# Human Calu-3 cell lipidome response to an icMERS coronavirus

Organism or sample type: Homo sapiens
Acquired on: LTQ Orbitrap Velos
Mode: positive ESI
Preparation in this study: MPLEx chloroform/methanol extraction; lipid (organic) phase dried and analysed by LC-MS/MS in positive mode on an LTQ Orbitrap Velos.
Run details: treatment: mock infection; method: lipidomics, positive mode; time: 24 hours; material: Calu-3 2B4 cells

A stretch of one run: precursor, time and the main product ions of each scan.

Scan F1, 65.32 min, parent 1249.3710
| m/z | rel. int. |
|---|---|
| 650.964 | 12 |
| 1088.098 | 28 |
| 1142.994 | 15 |
| 1161.172 | 22 |
| 1162.090 | 100 |
| 1187.373 | 19 |
| 1215.118 | 21 |
| 1216.315 | 11 |
| 1217.433 | 12 |
| 1233.278 | 17 |

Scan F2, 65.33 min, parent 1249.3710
| m/z | rel. int. |
|---|---|
| 355.144 | 22 |
| 429.208 | 21 |
| 1027.158 | 28 |
| 1073.093 | 14 |
| 1087.214 | 24 |
| 1160.287 | 26 |
| 1161.084 | 100 |
| 1162.170 | 16 |
| 1186.513 | 24 |
| 1231.413 | 15 |

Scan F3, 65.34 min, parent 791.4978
| m/z | rel. int. |
|---|---|
| 95.085 | 5 |
| 184.073 | 100 |
| 185.077 | 11 |
| 322.014 | 6 |
| 606.552 | 13 |

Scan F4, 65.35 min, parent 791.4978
| m/z | rel. int. |
|---|---|
| 183.996 | 50 |
| 321.952 | 14 |
| 417.502 | 32 |
| 435.507 | 61 |
| 605.677 | 21 |
| 606.646 | 100 |
| 649.726 | 39 |
| 650.730 | 19 |
| 667.678 | 13 |
| 773.967 | 11 |

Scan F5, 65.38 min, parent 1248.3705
| m/z | rel. int. |
|---|---|
| 355.123 | 15 |
| 429.134 | 21 |
| 503.215 | 12 |
| 938.188 | 14 |
| 1026.310 | 16 |
| 1072.052 | 22 |
| 1085.057 | 12 |
| 1085.990 | 20 |
| 1160.056 | 100 |
| 1185.398 | 15 |

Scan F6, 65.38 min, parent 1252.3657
| m/z | rel. int. |
|---|---|
| 97.041 | 41 |
| 137.128 | 42 |
| 160.868 | 50 |
| 322.190 | 47 |
| 485.699 | 42 |
| 627.576 | 50 |
| 707.135 | 44 |
| 754.876 | 53 |
| 775.953 | 44 |
| 1164.732 | 100 |

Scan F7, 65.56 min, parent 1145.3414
| m/z | rel. int. |
|---|---|
| 281.082 | 33 |
| 341.182 | 40 |
| 355.134 | 78 |
| 356.138 | 35 |
| 357.080 | 28 |
| 371.262 | 41 |
| 429.087 | 46 |
| 445.221 | 66 |
| 446.506 | 38 |
| 622.705 | 100 |

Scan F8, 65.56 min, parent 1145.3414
| m/z | rel. int. |
|---|---|
| 281.143 | 37 |
| 341.148 | 41 |
| 355.233 | 61 |
| 356.146 | 45 |
| 371.215 | 100 |
| 429.196 | 49 |
| 430.147 | 38 |
| 445.263 | 93 |
| 446.175 | 97 |
| 519.156 | 46 |

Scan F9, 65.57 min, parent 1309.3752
| m/z | rel. int. |
|---|---|
| 355.141 | 35 |
| 429.151 | 57 |
| 430.112 | 30 |
| 431.090 | 28 |
| 503.180 | 24 |
| 1222.079 | 33 |
| 1259.720 | 24 |
| 1260.724 | 47 |
| 1261.367 | 100 |
| 1275.395 | 36 |

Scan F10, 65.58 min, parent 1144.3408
| m/z | rel. int. |
|---|---|
| 267.047 | 18 |
| 281.118 | 29 |
| 325.042 | 25 |
| 341.051 | 34 |
| 355.126 | 88 |
| 371.121 | 100 |
| 429.158 | 99 |
| 445.147 | 96 |
| 503.099 | 25 |
| 519.265 | 20 |

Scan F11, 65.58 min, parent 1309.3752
| m/z | rel. int. |
|---|---|
| 355.071 | 28 |
| 356.150 | 12 |
| 429.045 | 34 |
| 430.110 | 17 |
| 503.139 | 22 |
| 504.192 | 17 |
| 1221.024 | 10 |
| 1258.719 | 14 |
| 1260.177 | 100 |
| 1274.507 | 16 |

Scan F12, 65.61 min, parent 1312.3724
| m/z | rel. int. |
|---|---|
| 281.086 | 16 |
| 283.094 | 12 |
| 355.192 | 20 |
| 356.184 | 15 |
| 431.184 | 21 |
| 504.297 | 15 |
| 505.209 | 17 |
| 1262.608 | 52 |
| 1263.474 | 100 |
| 1277.421 | 41 |

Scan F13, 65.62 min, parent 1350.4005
| m/z | rel. int. |
|---|---|
| 991.782 | 48 |
| 1101.105 | 49 |
| 1129.280 | 33 |
| 1175.219 | 58 |
| 1189.170 | 31 |
| 1247.499 | 26 |
| 1261.195 | 25 |
| 1262.230 | 53 |
| 1263.266 | 100 |
| 1310.211 | 25 |

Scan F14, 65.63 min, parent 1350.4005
| m/z | rel. int. |
|---|---|
| 559.533 | 15 |
| 571.488 | 14 |
| 968.722 | 13 |
| 1053.153 | 13 |
| 1100.132 | 14 |
| 1161.320 | 19 |
| 1174.144 | 21 |
| 1262.202 | 100 |
| 1307.181 | 15 |
| 1332.062 | 15 |

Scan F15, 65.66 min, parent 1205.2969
| m/z | rel. int. |
|---|---|
| 341.115 | 53 |
| 355.073 | 99 |
| 356.104 | 55 |
| 357.029 | 38 |
| 371.165 | 82 |
| 372.098 | 55 |
| 429.120 | 87 |
| 430.192 | 46 |
| 445.115 | 100 |
| 447.184 | 53 |

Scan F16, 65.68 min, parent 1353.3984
| m/z | rel. int. |
|---|---|
| 828.774 | 90 |
| 829.826 | 100 |
| 864.793 | 15 |
| 1130.948 | 17 |
| 1189.761 | 19 |
| 1262.355 | 17 |
| 1264.971 | 76 |
| 1265.923 | 33 |
| 1309.897 | 13 |
| 1335.479 | 19 |

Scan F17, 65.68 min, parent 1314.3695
| m/z | rel. int. |
|---|---|
| 355.065 | 20 |
| 357.101 | 19 |
| 429.172 | 15 |
| 431.291 | 23 |
| 504.235 | 22 |
| 790.961 | 15 |
| 1263.592 | 17 |
| 1264.456 | 41 |
| 1265.229 | 100 |
| 1279.182 | 33 |

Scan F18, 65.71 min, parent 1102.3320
| m/z | rel. int. |
|---|---|
| 163.060 | 4 |
| 223.063 | 4 |
| 237.079 | 100 |
| 238.079 | 23 |
| 239.075 | 15 |
| 311.097 | 6 |

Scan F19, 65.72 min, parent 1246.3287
| m/z | rel. int. |
|---|---|
| 611.574 | 12 |
| 624.523 | 12 |
| 817.023 | 14 |
| 951.137 | 15 |
| 1022.745 | 13 |
| 1070.913 | 50 |
| 1084.903 | 35 |
| 1158.974 | 100 |
| 1186.749 | 14 |
| 1229.059 | 16 |

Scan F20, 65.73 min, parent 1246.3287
| m/z | rel. int. |
|---|---|
| 622.864 | 71 |
| 638.619 | 59 |
| 685.591 | 58 |
| 722.824 | 100 |
| 966.594 | 66 |
| 1006.507 | 48 |
| 1159.232 | 63 |
| 1219.148 | 58 |
| 1229.118 | 43 |
| 1229.923 | 64 |

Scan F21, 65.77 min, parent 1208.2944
| m/z | rel. int. |
|---|---|
| 283.070 | 58 |
| 341.121 | 76 |
| 357.139 | 69 |
| 371.204 | 62 |
| 373.197 | 88 |
| 446.403 | 69 |
| 447.337 | 76 |
| 1119.958 | 63 |
| 1157.401 | 100 |
| 1173.414 | 66 |

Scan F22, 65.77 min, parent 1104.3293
| m/z | rel. int. |
|---|---|
| 163.060 | 6 |
| 223.064 | 5 |
| 237.079 | 100 |
| 238.080 | 33 |
| 239.076 | 36 |
| 240.077 | 5 |
| 311.098 | 5 |

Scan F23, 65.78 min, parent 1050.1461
| m/z | rel. int. |
|---|---|
| 268.300 | 11 |
| 269.303 | 8 |
| 296.331 | 10 |
| 297.334 | 9 |
| 507.569 | 6 |
| 524.576 | 48 |
| 525.579 | 100 |
| 526.582 | 58 |
| 527.586 | 6 |

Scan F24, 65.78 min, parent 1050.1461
| m/z | rel. int. |
|---|---|
| 524.900 | 80 |
| 525.677 | 100 |
| 526.502 | 27 |

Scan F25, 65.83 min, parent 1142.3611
| m/z | rel. int. |
|---|---|
| 950.953 | 34 |
| 967.185 | 30 |
| 981.238 | 35 |
| 983.893 | 31 |
| 1039.236 | 31 |
| 1053.168 | 28 |
| 1054.647 | 50 |
| 1055.274 | 100 |
| 1083.464 | 47 |
| 1128.530 | 39 |

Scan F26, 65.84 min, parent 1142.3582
| m/z | rel. int. |
|---|---|
| 498.456 | 12 |
| 892.319 | 12 |
| 951.190 | 15 |
| 965.178 | 14 |
| 965.978 | 33 |
| 980.133 | 31 |
| 1053.295 | 29 |
| 1054.237 | 100 |
| 1124.037 | 50 |
| 1125.048 | 29 |

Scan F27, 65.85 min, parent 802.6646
| m/z | rel. int. |
|---|---|
| 183.969 | 100 |
| 661.669 | 16 |

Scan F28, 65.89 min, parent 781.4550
| m/z | rel. int. |
|---|---|
| 339.994 | 18 |
| 389.392 | 42 |
| 407.387 | 100 |
| 656.719 | 4 |
| 764.274 | 20 |

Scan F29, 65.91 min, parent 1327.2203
| m/z | rel. int. |
|---|---|
| 802.704 | 30 |
| 803.703 | 100 |
| 804.805 | 24 |
| 1189.242 | 27 |
| 1221.033 | 44 |
| 1239.873 | 30 |
| 1266.690 | 33 |
| 1277.312 | 54 |
| 1293.193 | 60 |
| 1310.341 | 28 |

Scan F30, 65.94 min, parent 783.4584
| m/z | rel. int. |
|---|---|
| 389.463 | 40 |
| 390.474 | 27 |
| 391.453 | 37 |
| 407.459 | 100 |
| 408.465 | 54 |
| 409.452 | 79 |
| 723.553 | 100 |
| 724.583 | 66 |
| 765.510 | 25 |
| 766.570 | 32 |

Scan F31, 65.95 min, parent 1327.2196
| m/z | rel. int. |
|---|---|
| 802.741 | 87 |
| 803.779 | 100 |
| 1116.306 | 21 |
| 1165.197 | 20 |
| 1190.314 | 23 |
| 1202.402 | 24 |
| 1204.323 | 54 |
| 1239.885 | 24 |
| 1292.212 | 34 |
| 1309.478 | 28 |

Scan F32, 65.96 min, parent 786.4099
| m/z | rel. int. |
|---|---|
| 184.073 | 100 |
| 339.289 | 10 |
| 395.351 | 16 |
| 786.413 | 13 |

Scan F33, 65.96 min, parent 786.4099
| m/z | rel. int. |
|---|---|
| 184.006 | 70 |
| 339.392 | 11 |
| 364.282 | 8 |
| 392.297 | 100 |
| 395.374 | 30 |
| 420.440 | 14 |
| 448.403 | 61 |
| 474.424 | 11 |
| 767.752 | 10 |
| 768.724 | 36 |

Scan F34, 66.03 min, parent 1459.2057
| m/z | rel. int. |
|---|---|
| 871.746 | 23 |
| 885.648 | 24 |
| 1161.136 | 25 |
| 1235.136 | 37 |
| 1249.129 | 32 |
| 1323.151 | 96 |
| 1337.040 | 80 |
| 1411.093 | 54 |
| 1425.166 | 100 |
| 1427.153 | 57 |

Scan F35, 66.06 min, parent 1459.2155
| m/z | rel. int. |
|---|---|
| 1234.109 | 24 |
| 1248.111 | 32 |
| 1321.157 | 13 |
| 1322.115 | 67 |
| 1335.244 | 20 |
| 1336.145 | 100 |
| 1352.181 | 33 |
| 1410.094 | 71 |
| 1424.116 | 85 |
| 1426.231 | 23 |

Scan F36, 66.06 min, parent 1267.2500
| m/z | rel. int. |
|---|---|
| 355.114 | 27 |
| 447.180 | 33 |
| 609.626 | 38 |
| 744.703 | 29 |
| 1179.933 | 100 |
| 1208.498 | 32 |
| 1217.209 | 56 |
| 1233.246 | 36 |
| 1250.237 | 32 |
| 1251.111 | 30 |

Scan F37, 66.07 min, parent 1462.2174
| m/z | rel. int. |
|---|---|
| 861.514 | 100 |
| 863.614 | 40 |
| 873.452 | 40 |
| 875.490 | 61 |
| 1251.167 | 35 |
| 1324.764 | 40 |
| 1339.079 | 47 |
| 1413.273 | 32 |
| 1427.090 | 64 |
| 1429.146 | 36 |

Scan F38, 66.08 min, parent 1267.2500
| m/z | rel. int. |
|---|---|
| 327.151 | 47 |
| 340.977 | 60 |
| 430.164 | 99 |
| 1160.246 | 99 |
| 1178.563 | 100 |
| 1179.192 | 96 |
| 1179.934 | 59 |
| 1232.271 | 61 |
| 1249.256 | 64 |
| 1250.251 | 49 |

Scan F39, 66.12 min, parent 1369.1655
| m/z | rel. int. |
|---|---|
| 1248.364 | 4 |
| 1249.209 | 20 |
| 1336.599 | 25 |
| 1337.256 | 100 |
| 1353.251 | 6 |

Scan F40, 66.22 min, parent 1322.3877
| m/z | rel. int. |
|---|---|
| 355.135 | 12 |
| 429.255 | 19 |
| 503.208 | 19 |
| 1147.083 | 15 |
| 1161.160 | 43 |
| 1234.547 | 15 |
| 1235.164 | 100 |
| 1235.939 | 26 |
| 1260.354 | 35 |
| 1305.394 | 12 |

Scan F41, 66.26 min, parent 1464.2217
| m/z | rel. int. |
|---|---|
| 274.969 | 100 |
| 312.101 | 18 |
| 429.777 | 27 |
| 589.523 | 30 |
| 601.516 | 35 |
| 603.507 | 17 |
| 808.138 | 18 |
| 1067.891 | 18 |
| 1242.467 | 19 |
| 1323.606 | 17 |

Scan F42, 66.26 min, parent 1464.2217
| m/z | rel. int. |
|---|---|
| 589.570 | 11 |
| 601.588 | 13 |
| 861.697 | 4 |
| 863.579 | 35 |
| 875.643 | 29 |
| 877.648 | 4 |
| 1266.954 | 3 |
| 1341.252 | 8 |
| 1415.060 | 9 |
| 1464.241 | 100 |

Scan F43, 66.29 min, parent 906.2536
| m/z | rel. int. |
|---|---|
| 149.045 | 36 |
| 184.073 | 81 |
| 221.084 | 70 |
| 225.043 | 29 |
| 281.051 | 51 |
| 299.061 | 28 |
| 341.018 | 81 |
| 355.070 | 100 |
| 359.028 | 46 |
| 429.088 | 31 |

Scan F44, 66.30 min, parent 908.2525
| m/z | rel. int. |
|---|---|
| 149.045 | 58 |
| 184.073 | 84 |
| 221.084 | 94 |
| 281.051 | 60 |
| 341.017 | 83 |
| 343.015 | 42 |
| 355.069 | 100 |
| 356.070 | 48 |
| 357.067 | 50 |
| 359.028 | 49 |

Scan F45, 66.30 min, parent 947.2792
| m/z | rel. int. |
|---|---|
| 708.748 | 21 |
| 865.797 | 91 |
| 886.723 | 21 |
| 887.767 | 33 |
| 889.194 | 19 |
| 905.965 | 19 |
| 917.160 | 21 |
| 928.368 | 27 |
| 929.090 | 89 |
| 929.948 | 100 |

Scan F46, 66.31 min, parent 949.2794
| m/z | rel. int. |
|---|---|
| 846.805 | 51 |
| 864.821 | 60 |
| 866.880 | 63 |
| 867.877 | 55 |
| 889.849 | 92 |
| 918.793 | 54 |
| 922.982 | 53 |
| 930.743 | 89 |
| 931.760 | 100 |
| 934.866 | 51 |

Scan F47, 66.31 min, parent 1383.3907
| m/z | rel. int. |
|---|---|
| 355.081 | 57 |
| 356.074 | 33 |
| 429.066 | 71 |
| 430.189 | 27 |
| 431.229 | 38 |
| 503.136 | 44 |
| 1296.060 | 57 |
| 1334.769 | 99 |
| 1335.496 | 100 |
| 1349.584 | 59 |

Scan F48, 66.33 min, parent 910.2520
| m/z | rel. int. |
|---|---|
| 149.045 | 62 |
| 221.084 | 90 |
| 281.051 | 51 |
| 341.017 | 55 |
| 342.018 | 48 |
| 343.015 | 91 |
| 355.069 | 69 |
| 356.070 | 56 |
| 357.067 | 100 |
| 361.026 | 49 |

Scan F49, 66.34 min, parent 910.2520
| m/z | rel. int. |
|---|---|
| 343.065 | 23 |
| 355.146 | 31 |
| 356.132 | 26 |
| 357.129 | 54 |
| 358.136 | 18 |
| 429.148 | 45 |
| 430.173 | 47 |
| 431.165 | 100 |
| 432.146 | 45 |
| 433.176 | 34 |

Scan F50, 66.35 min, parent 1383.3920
| m/z | rel. int. |
|---|---|
| 341.144 | 16 |
| 355.150 | 59 |
| 429.124 | 62 |
| 430.133 | 28 |
| 503.175 | 28 |
| 504.252 | 22 |
| 1295.035 | 36 |
| 1333.457 | 49 |
| 1334.365 | 100 |
| 1348.529 | 35 |

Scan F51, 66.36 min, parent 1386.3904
| m/z | rel. int. |
|---|---|
| 355.136 | 34 |
| 356.100 | 23 |
| 357.138 | 19 |
| 429.087 | 28 |
| 430.140 | 20 |
| 431.186 | 32 |
| 505.208 | 15 |
| 1336.372 | 45 |
| 1337.330 | 100 |
| 1351.473 | 31 |

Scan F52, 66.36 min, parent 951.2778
| m/z | rel. int. |
|---|---|
| 729.946 | 29 |
| 788.953 | 28 |
| 863.019 | 100 |
| 864.150 | 71 |
| 865.826 | 21 |
| 907.726 | 19 |
| 908.493 | 21 |
| 924.085 | 22 |
| 933.045 | 32 |
| 933.943 | 32 |

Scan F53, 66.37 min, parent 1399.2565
| m/z | rel. int. |
|---|---|
| 823.469 | 7 |
| 851.603 | 8 |
| 1189.081 | 20 |
| 1263.061 | 12 |
| 1276.321 | 23 |
| 1277.124 | 100 |
| 1292.436 | 8 |
| 1293.171 | 25 |
| 1351.044 | 24 |
| 1365.261 | 8 |

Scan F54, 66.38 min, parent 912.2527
| m/z | rel. int. |
|---|---|
| 149.045 | 56 |
| 221.084 | 83 |
| 223.081 | 70 |
| 283.048 | 56 |
| 343.015 | 78 |
| 344.015 | 56 |
| 357.068 | 100 |
| 358.068 | 71 |
| 359.063 | 55 |
| 361.026 | 61 |

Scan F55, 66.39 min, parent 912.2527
| m/z | rel. int. |
|---|---|
| 343.043 | 29 |
| 356.146 | 26 |
| 357.119 | 59 |
| 358.096 | 39 |
| 359.105 | 34 |
| 430.167 | 37 |
| 431.139 | 100 |
| 432.156 | 82 |
| 433.149 | 89 |
| 434.127 | 32 |

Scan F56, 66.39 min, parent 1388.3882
| m/z | rel. int. |
|---|---|
| 406.105 | 82 |
| 669.805 | 92 |
| 698.652 | 85 |
| 708.527 | 92 |
| 723.059 | 78 |
| 916.826 | 77 |
| 1090.731 | 84 |
| 1187.164 | 85 |
| 1250.899 | 79 |
| 1373.297 | 100 |

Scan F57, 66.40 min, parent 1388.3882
| m/z | rel. int. |
|---|---|
| 355.076 | 20 |
| 357.083 | 27 |
| 431.166 | 31 |
| 432.157 | 24 |
| 505.292 | 24 |
| 507.164 | 19 |
| 1337.584 | 27 |
| 1338.729 | 73 |
| 1339.438 | 100 |
| 1353.370 | 47 |

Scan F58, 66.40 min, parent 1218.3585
| m/z | rel. int. |
|---|---|
| 281.098 | 28 |
| 341.118 | 38 |
| 355.176 | 100 |
| 356.093 | 28 |
| 371.166 | 74 |
| 372.113 | 37 |
| 429.190 | 56 |
| 445.194 | 67 |
| 446.196 | 35 |
| 1131.064 | 66 |

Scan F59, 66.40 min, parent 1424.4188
| m/z | rel. int. |
|---|---|
| 95.085 | 5 |
| 256.959 | 10 |
| 274.969 | 100 |
| 547.474 | 4 |
| 549.482 | 8 |
| 575.503 | 31 |
| 576.505 | 36 |
| 601.510 | 7 |
| 602.521 | 4 |
| 604.539 | 5 |

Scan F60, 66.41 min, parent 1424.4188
| m/z | rel. int. |
|---|---|
| 549.648 | 16 |
| 575.661 | 31 |
| 576.609 | 19 |
| 603.660 | 15 |
| 823.574 | 47 |
| 849.585 | 100 |
| 850.589 | 73 |
| 851.583 | 46 |
| 876.664 | 16 |
| 877.620 | 47 |

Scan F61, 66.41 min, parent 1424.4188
| m/z | rel. int. |
|---|---|
| 575.551 | 33 |
| 576.526 | 8 |
| 601.624 | 6 |
| 821.444 | 8 |
| 823.569 | 17 |
| 831.488 | 6 |
| 849.500 | 100 |
| 850.513 | 27 |
| 875.517 | 20 |
| 877.550 | 12 |

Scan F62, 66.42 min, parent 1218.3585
| m/z | rel. int. |
|---|---|
| 267.044 | 15 |
| 281.039 | 30 |
| 324.957 | 17 |
| 341.121 | 46 |
| 355.088 | 100 |
| 371.154 | 81 |
| 429.078 | 73 |
| 445.132 | 95 |
| 503.140 | 26 |
| 519.168 | 25 |

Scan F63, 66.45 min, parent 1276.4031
| m/z | rel. int. |
|---|---|
| 355.242 | 10 |
| 429.213 | 14 |
| 1013.137 | 10 |
| 1101.237 | 15 |
| 1114.297 | 15 |
| 1115.144 | 29 |
| 1186.121 | 16 |
| 1188.465 | 22 |
| 1189.218 | 100 |
| 1190.056 | 14 |

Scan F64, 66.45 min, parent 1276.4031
| m/z | rel. int. |
|---|---|
| 355.093 | 11 |
| 429.076 | 7 |
| 1026.376 | 6 |
| 1100.081 | 25 |
| 1114.158 | 30 |
| 1185.198 | 8 |
| 1187.145 | 8 |
| 1188.096 | 100 |
| 1258.100 | 7 |
| 1259.122 | 9 |

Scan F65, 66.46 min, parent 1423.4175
| m/z | rel. int. |
|---|---|
| 549.528 | 8 |
| 575.505 | 37 |
| 601.689 | 8 |
| 821.503 | 9 |
| 823.496 | 14 |
| 831.723 | 4 |
| 849.442 | 100 |
| 875.519 | 22 |
| 877.599 | 11 |

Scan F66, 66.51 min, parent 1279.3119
| m/z | rel. int. |
|---|---|
| 341.020 | 58 |
| 355.102 | 100 |
| 356.079 | 39 |
| 371.081 | 81 |
| 429.113 | 68 |
| 430.169 | 34 |
| 431.137 | 34 |
| 445.103 | 84 |
| 446.121 | 36 |
| 1192.075 | 35 |

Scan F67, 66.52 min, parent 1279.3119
| m/z | rel. int. |
|---|---|
| 324.980 | 46 |
| 341.046 | 55 |
| 355.039 | 100 |
| 356.152 | 46 |
| 371.072 | 70 |
| 429.131 | 90 |
| 430.064 | 52 |
| 445.118 | 88 |
| 446.171 | 60 |
| 1191.039 | 63 |

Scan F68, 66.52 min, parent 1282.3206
| m/z | rel. int. |
|---|---|
| 136.032 | 71 |
| 200.907 | 76 |
| 226.234 | 73 |
| 355.072 | 100 |
| 472.374 | 70 |
| 553.700 | 92 |
| 601.211 | 69 |
| 611.683 | 77 |
| 709.354 | 76 |
| 803.517 | 79 |

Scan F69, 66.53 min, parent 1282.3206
| m/z | rel. int. |
|---|---|
| 341.078 | 51 |
| 355.076 | 100 |
| 356.144 | 64 |
| 357.099 | 59 |
| 371.157 | 83 |
| 372.107 | 73 |
| 373.084 | 61 |
| 429.035 | 70 |
| 445.156 | 62 |
| 447.136 | 88 |

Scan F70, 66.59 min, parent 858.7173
| m/z | rel. int. |
|---|---|
| 184.029 | 100 |
| 184.985 | 24 |
| 186.032 | 7 |

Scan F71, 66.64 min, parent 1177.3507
| m/z | rel. int. |
|---|---|
| 223.065 | 5 |
| 237.079 | 100 |
| 238.079 | 33 |
| 239.076 | 23 |
| 311.095 | 6 |

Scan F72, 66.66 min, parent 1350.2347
| m/z | rel. int. |
|---|---|
| 1101.144 | 21 |
| 1107.304 | 18 |
| 1161.427 | 25 |
| 1162.490 | 30 |
| 1174.125 | 24 |
| 1174.924 | 18 |
| 1189.201 | 28 |
| 1263.156 | 100 |
| 1316.259 | 20 |
| 1333.163 | 16 |

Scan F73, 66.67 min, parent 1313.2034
| m/z | rel. int. |
|---|---|
| 1191.246 | 7 |
| 1192.116 | 21 |
| 1280.068 | 100 |
| 1296.174 | 8 |

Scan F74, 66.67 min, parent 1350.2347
| m/z | rel. int. |
|---|---|
| 723.506 | 16 |
| 871.354 | 20 |
| 965.895 | 16 |
| 1054.141 | 25 |
| 1128.848 | 26 |
| 1143.269 | 29 |
| 1161.233 | 61 |
| 1188.405 | 32 |
| 1262.080 | 100 |
| 1318.127 | 18 |

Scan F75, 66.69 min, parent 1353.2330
| m/z | rel. int. |
|---|---|
| 828.720 | 34 |
| 1131.829 | 35 |
| 1164.099 | 32 |
| 1247.767 | 35 |
| 1265.021 | 100 |
| 1265.973 | 82 |
| 1293.266 | 33 |
| 1302.858 | 34 |
| 1335.278 | 58 |
| 1353.239 | 45 |

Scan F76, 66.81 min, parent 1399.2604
| m/z | rel. int. |
|---|---|
| 1100.126 | 9 |
| 1174.086 | 8 |
| 1187.296 | 10 |
| 1188.146 | 45 |
| 1262.244 | 12 |
| 1276.054 | 100 |
| 1291.168 | 10 |
| 1292.205 | 41 |
| 1350.087 | 20 |
| 1364.397 | 6 |

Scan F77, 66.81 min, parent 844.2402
| m/z | rel. int. |
|---|---|
| 184.056 | 100 |
| 659.830 | 11 |
| 703.771 | 47 |
| 719.839 | 11 |
| 720.762 | 4 |
| 825.880 | 17 |
| 826.855 | 9 |

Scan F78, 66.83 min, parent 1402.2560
| m/z | rel. int. |
|---|---|
| 1189.376 | 10 |
| 1190.338 | 16 |
| 1191.222 | 40 |
| 1265.198 | 22 |
| 1278.292 | 22 |
| 1279.209 | 100 |
| 1294.476 | 15 |
| 1295.304 | 42 |
| 1353.176 | 26 |
| 1367.425 | 9 |

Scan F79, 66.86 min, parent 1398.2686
| m/z | rel. int. |
|---|---|
| 1099.067 | 14 |
| 1113.136 | 9 |
| 1173.040 | 10 |
| 1187.073 | 69 |
| 1261.140 | 14 |
| 1275.117 | 100 |
| 1291.081 | 58 |
| 1310.092 | 8 |
| 1349.153 | 23 |
| 1363.346 | 9 |

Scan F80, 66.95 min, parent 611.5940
| m/z | rel. int. |
|---|---|
| 149.045 | 58 |
| 221.084 | 74 |
| 222.084 | 36 |
| 266.998 | 55 |
| 281.051 | 43 |
| 285.009 | 61 |
| 286.010 | 35 |
| 355.069 | 80 |
| 356.070 | 100 |
| 401.983 | 36 |

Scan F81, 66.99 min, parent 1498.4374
| m/z | rel. int. |
|---|---|
| 799.693 | 8 |
| 879.545 | 56 |
| 880.600 | 21 |
| 881.532 | 10 |
| 895.674 | 14 |
| 897.574 | 100 |
| 898.544 | 22 |
| 903.651 | 8 |
| 904.753 | 8 |
| 905.537 | 15 |

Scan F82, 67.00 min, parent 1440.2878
| m/z | rel. int. |
|---|---|
| 838.561 | 49 |
| 850.793 | 38 |
| 851.696 | 65 |
| 852.610 | 56 |
| 864.670 | 60 |
| 865.693 | 57 |
| 866.702 | 47 |
| 877.625 | 46 |
| 878.657 | 44 |
| 1353.080 | 100 |

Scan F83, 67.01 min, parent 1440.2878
| m/z | rel. int. |
|---|---|
| 575.564 | 48 |
| 603.599 | 48 |
| 837.506 | 79 |
| 849.618 | 66 |
| 850.570 | 65 |
| 851.653 | 100 |
| 863.570 | 92 |
| 864.582 | 59 |
| 865.611 | 91 |
| 877.614 | 92 |

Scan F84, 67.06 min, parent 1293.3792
| m/z | rel. int. |
|---|---|
| 341.045 | 51 |
| 355.116 | 100 |
| 371.076 | 93 |
| 429.171 | 64 |
| 430.189 | 61 |
| 445.122 | 79 |
| 446.139 | 53 |
| 447.250 | 48 |
| 658.804 | 58 |
| 1278.208 | 53 |

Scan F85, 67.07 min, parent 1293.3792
| m/z | rel. int. |
|---|---|
| 281.052 | 32 |
| 341.048 | 63 |
| 355.063 | 100 |
| 356.095 | 37 |
| 371.101 | 85 |
| 372.177 | 44 |
| 429.173 | 91 |
| 430.165 | 39 |
| 445.126 | 86 |
| 446.176 | 45 |

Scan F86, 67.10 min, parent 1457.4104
| m/z | rel. int. |
|---|---|
| 355.141 | 13 |
| 429.140 | 15 |
| 504.193 | 10 |
| 1247.285 | 19 |
| 1321.219 | 16 |
| 1335.223 | 100 |
| 1351.220 | 33 |
| 1408.207 | 17 |
| 1409.224 | 58 |
| 1423.138 | 40 |

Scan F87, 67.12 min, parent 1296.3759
| m/z | rel. int. |
|---|---|
| 341.010 | 65 |
| 355.086 | 100 |
| 357.093 | 57 |
| 371.114 | 61 |
| 372.125 | 52 |
| 373.179 | 65 |
| 431.109 | 59 |
| 446.220 | 56 |
| 447.243 | 53 |
| 1208.048 | 90 |

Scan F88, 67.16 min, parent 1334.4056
| m/z | rel. int. |
|---|---|
| 1085.046 | 7 |
| 1113.036 | 6 |
| 1159.110 | 15 |
| 1173.032 | 25 |
| 1247.071 | 100 |

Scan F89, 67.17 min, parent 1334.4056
| m/z | rel. int. |
|---|---|
| 727.679 | 31 |
| 1014.497 | 35 |
| 1138.035 | 70 |
| 1164.183 | 30 |
| 1249.100 | 31 |
| 1274.379 | 32 |
| 1298.592 | 33 |
| 1314.197 | 57 |
| 1316.297 | 100 |
| 1317.082 | 55 |

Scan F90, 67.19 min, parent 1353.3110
| m/z | rel. int. |
|---|---|
| 340.973 | 54 |
| 355.086 | 100 |
| 356.043 | 58 |
| 357.138 | 42 |
| 371.112 | 56 |
| 429.104 | 58 |
| 430.151 | 53 |
| 445.120 | 63 |
| 446.154 | 60 |
| 447.160 | 47 |

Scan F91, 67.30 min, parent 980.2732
| m/z | rel. int. |
|---|---|
| 147.065 | 25 |
| 149.045 | 61 |
| 221.084 | 91 |
| 225.043 | 43 |
| 281.051 | 100 |
| 299.061 | 56 |
| 341.017 | 89 |
| 355.069 | 89 |
| 359.028 | 55 |
| 415.036 | 42 |

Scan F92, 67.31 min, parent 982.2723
| m/z | rel. int. |
|---|---|
| 147.065 | 36 |
| 149.045 | 79 |
| 221.084 | 100 |
| 225.042 | 50 |
| 281.051 | 98 |
| 299.061 | 62 |
| 341.017 | 85 |
| 343.015 | 37 |
| 355.069 | 74 |
| 359.028 | 47 |

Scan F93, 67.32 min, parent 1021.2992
| m/z | rel. int. |
|---|---|
| 461.295 | 38 |
| 838.715 | 36 |
| 903.813 | 34 |
| 960.436 | 49 |
| 976.873 | 68 |
| 978.922 | 37 |
| 980.628 | 36 |
| 1003.803 | 100 |
| 1005.385 | 42 |
| 1014.075 | 51 |

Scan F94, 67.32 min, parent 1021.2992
| m/z | rel. int. |
|---|---|
| 410.424 | 75 |
| 539.257 | 50 |
| 613.287 | 100 |
| 683.729 | 42 |
| 737.431 | 48 |
| 766.894 | 61 |
| 812.693 | 45 |
| 961.672 | 87 |
| 1003.704 | 78 |
| 1012.518 | 48 |

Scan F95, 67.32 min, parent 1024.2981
| m/z | rel. int. |
|---|---|
| 434.402 | 42 |
| 461.502 | 41 |
| 882.935 | 43 |
| 964.485 | 60 |
| 968.551 | 35 |
| 981.597 | 46 |
| 1003.082 | 37 |
| 1005.968 | 100 |
| 1006.807 | 62 |
| 1012.551 | 44 |

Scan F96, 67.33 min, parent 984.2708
| m/z | rel. int. |
|---|---|
| 149.045 | 89 |
| 221.084 | 100 |
| 281.051 | 85 |
| 282.051 | 52 |
| 283.048 | 55 |
| 299.061 | 52 |
| 341.017 | 56 |
| 343.015 | 79 |
| 355.069 | 51 |
| 357.067 | 65 |

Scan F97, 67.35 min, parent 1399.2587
| m/z | rel. int. |
|---|---|
| 1176.077 | 8 |
| 1190.102 | 21 |
| 1264.160 | 20 |
| 1276.361 | 9 |
| 1277.494 | 26 |
| 1278.191 | 100 |
| 1294.137 | 36 |
| 1352.272 | 21 |
| 1366.174 | 14 |
| 1368.339 | 9 |

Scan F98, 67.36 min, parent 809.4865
| m/z | rel. int. |
|---|---|
| 339.972 | 18 |
| 417.427 | 54 |
| 435.417 | 100 |
| 792.460 | 13 |

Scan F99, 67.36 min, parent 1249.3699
| m/z | rel. int. |
|---|---|
| 163.060 | 5 |
| 207.069 | 5 |
| 221.084 | 7 |
| 223.063 | 6 |
| 237.079 | 100 |
| 238.079 | 21 |
| 239.076 | 11 |
| 311.097 | 4 |

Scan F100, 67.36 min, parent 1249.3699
| m/z | rel. int. |
|---|---|
| 979.331 | 6 |
| 1129.229 | 5 |
| 1200.612 | 25 |
| 1201.344 | 100 |
| 1217.137 | 14 |
